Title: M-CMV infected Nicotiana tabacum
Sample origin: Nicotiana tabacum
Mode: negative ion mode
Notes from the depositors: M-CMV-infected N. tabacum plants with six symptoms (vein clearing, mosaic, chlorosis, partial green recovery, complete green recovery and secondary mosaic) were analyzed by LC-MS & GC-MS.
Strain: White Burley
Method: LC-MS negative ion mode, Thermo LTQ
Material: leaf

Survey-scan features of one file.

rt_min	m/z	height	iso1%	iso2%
2.54	452.5	9.7e2	-	-
2.54	772.4	8.2e2	-	-
2.54	615.3	1.1e3	-	-
2.55	344.2	3.6e3	31	-
2.55	682.3	1.7e3	-	-
2.55	245.1	1.3e3	-	-
2.56	261.1	1.8e3	-	-
2.56	326.4	8.6e2	-	-
2.57	327.0	2.3e3	25	-
2.57	433.3	1.3e3	41	-
2.57	397.2	1.1e3	37	-
2.57	652.4	9.6e2	-	-
2.58	320.2	7.0e3	29	-
2.58	467.2	6.3e3	22	-
2.58	361.2	6.2e3	16	-
2.58	714.4	4.6e3	44	15
2.58	357.3	1.9e3	-	-
2.58	250.4	1.7e3	-	-
2.58	307.2	1.4e3	-	-
2.58	365.3	1.3e3	-	-
2.58	475.2	1.2e3	-	-
2.58	348.2	9.4e2	-	-
2.58	125.0	6.1e3	-	-
2.59	219.1	2.2e3	-	-
2.59	499.3	1.7e3	-	-
2.59	713.5	1.5e3	-	-
2.59	247.1	1.2e3	-	-
2.59	358.4	9.3e2	-	-
2.60	111.1	2.9e3	-	-
2.60	340.1	1.9e3	-	-
2.60	405.2	1.5e3	40	-
2.60	570.6	9.9e2	-	-
2.61	403.2	1.9e3	32	-
2.61	514.4	8.5e2	-	-
2.62	404.9	2.0e3	-	-
2.62	515.0	2.0e3	-	-
2.62	445.2	1.6e3	40	-
2.63	214.1	4.5e3	-	-
2.63	215.1	1.9e3	-	-
2.63	275.9	1.8e3	-	-
